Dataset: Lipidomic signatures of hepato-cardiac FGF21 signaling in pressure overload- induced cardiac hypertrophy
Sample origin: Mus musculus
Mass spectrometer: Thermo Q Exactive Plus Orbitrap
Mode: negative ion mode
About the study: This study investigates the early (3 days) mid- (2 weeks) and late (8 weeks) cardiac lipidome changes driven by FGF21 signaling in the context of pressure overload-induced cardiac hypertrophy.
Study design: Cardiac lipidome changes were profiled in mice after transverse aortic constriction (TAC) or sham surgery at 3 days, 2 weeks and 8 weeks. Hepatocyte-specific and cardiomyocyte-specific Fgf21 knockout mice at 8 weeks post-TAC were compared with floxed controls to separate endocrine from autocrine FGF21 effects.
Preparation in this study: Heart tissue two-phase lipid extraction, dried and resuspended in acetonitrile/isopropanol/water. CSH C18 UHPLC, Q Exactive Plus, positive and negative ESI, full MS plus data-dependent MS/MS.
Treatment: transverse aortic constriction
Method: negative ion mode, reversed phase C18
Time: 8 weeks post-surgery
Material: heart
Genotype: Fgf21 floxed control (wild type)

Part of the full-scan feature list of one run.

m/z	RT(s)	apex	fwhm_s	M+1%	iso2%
162.9976	1082	9.0e4	161	-	-
389.0061	1082	6.6e4	34	-	-
621.0383	1082	6.0e4	38	-	-
433.0120	1083	8.6e4	81	-	-
487.0207	1083	8.4e4	237	-	-
319.0026	1083	7.6e4	252	-	-
218.8773	1083	7.1e4	7	-	-
629.0623	1084	6.2e4	14	-	-
746.6142	1086	1.4e5	7	-	-
463.0227	1086	9.2e4	20	-	-
481.0130	1086	6.4e4	32	-	-
158.8918	1087	1.8e5	6	-	-
331.0028	1087	6.7e4	25	-	-
573.0571	1087	6.2e4	22	-	-
369.0362	1087	7.7e4	167	-	-
423.0083	1087	7.4e4	45	-	-
483.0090	1087	6.6e4	184	-	-
269.0021	1088	6.6e4	42	-	-
230.9882	1088	6.2e4	8	-	-
583.0399	1090	6.9e4	77	-	-
212.9971	1090	6.4e4	7	-	-
218.8772	1090	5.9e4	9	-	-
449.0069	1090	5.9e4	20	-	-
321.0183	1091	7.4e4	128	-	-
483.0458	1091	6.1e4	9	-	-
158.8919	1092	1.9e5	11	-	-
341.0042	1094	1.2e5	67	-	-
469.0295	1094	9.0e4	71	-	-
176.8584	1094	2.7e5	42	-	-
387.0268	1094	1.1e5	57	-	-
659.0360	1096	6.4e4	14	-	-
395.0355	1096	5.9e4	21	-	-
199.8502	1097	7.6e4	9	-	-
401.0428	1097	6.4e4	52	-	-
218.8770	1098	7.1e4	3	-	-
485.0249	1098	6.5e4	157	-	-
212.9973	1099	7.9e4	23	-	-
675.0474	1100	7.0e4	68	-	-
218.8773	1103	6.3e4	31	-	-
429.0371	1103	6.2e4	115	-	-
158.8918	1103	1.7e5	5	-	-
735.5825	1104	6.5e4	67	-	-
483.0456	1104	6.4e4	46	-	-
279.0064	1104	6.1e4	4	-	-
199.8502	1105	7.2e4	18	-	-
276.9916	1105	9.1e4	4	-	-
239.8682	1105	6.6e4	23	-	-
718.5752	1106	7.5e4	40	-	-
385.0311	1106	6.2e4	46	-	-
335.0141	1106	6.0e4	76	-	-
653.0449	1106	5.9e4	30	-	-
230.9882	1107	9.2e4	9	-	-
579.0648	1107	5.8e4	6	-	-
645.3276	1108	7.4e4	34	-	-
605.0639	1108	6.1e4	20	-	-
396.1467	1110	2.0e5	70	-	-
395.0353	1110	5.9e4	5	-	-
410.1624	1110	2.2e5	89	-	-
479.0339	1110	8.4e4	36	-	-
615.0464	1110	7.0e4	138	-	-
155.8644	1110	7.0e4	40	-	-
224.9982	1110	6.9e4	183	-	-
421.0123	1110	6.5e4	116	-	-
461.0439	1110	6.4e4	6	-	-
541.0310	1110	5.8e4	45	-	-
264.9909	1111	7.5e4	148	-	-
183.0088	1111	6.3e4	15	-	-
274.9960	1112	6.9e4	125	-	-
180.9884	1112	1.0e5	161	-	-
323.1692	1114	6.5e4	114	-	-
523.0404	1114	6.8e4	26	-	-
245.0041	1114	6.4e4	21	-	-
589.0320	1116	6.2e4	31	-	-
279.0064	1116	6.3e4	37	-	-
539.0350	1116	6.2e4	32	-	-
691.0421	1116	5.9e4	53	-	-
230.9875	1117	7.9e4	4	-	-
254.0058	1117	6.9e4	148	-	-
743.6361	1117	1.4e5	45	-	-
424.1783	1117	1.1e5	69	-	-
382.1313	1117	1.1e5	38	-	-
212.9973	1117	9.4e4	11	-	-
519.0268	1117	9.2e4	45	-	-
389.0061	1117	7.0e4	32	-	-
453.0186	1117	6.4e4	36	-	-
435.0277	1117	6.4e4	66	-	-
481.0132	1117	6.2e4	25	-	-
351.0092	1118	1.2e5	75	-	-
1011.7820	1118	6.4e4	28	-	-
764.6077	1119	1.1e5	46	-	-
186.9979	1119	1.3e5	159	-	-
230.9883	1120	8.0e4	6	-	-
657.0569	1120	6.7e4	14	-	-
341.1963	1121	1.4e5	78	-	-
210.8479	1121	2.6e5	17	-	-
327.1917	1122	1.0e5	59	-	-
425.1104	1122	7.7e4	76	-	-
268.9857	1122	7.5e4	51	-	-
289.0119	1122	8.0e4	36	-	-
537.0180	1122	7.1e4	47	-	-
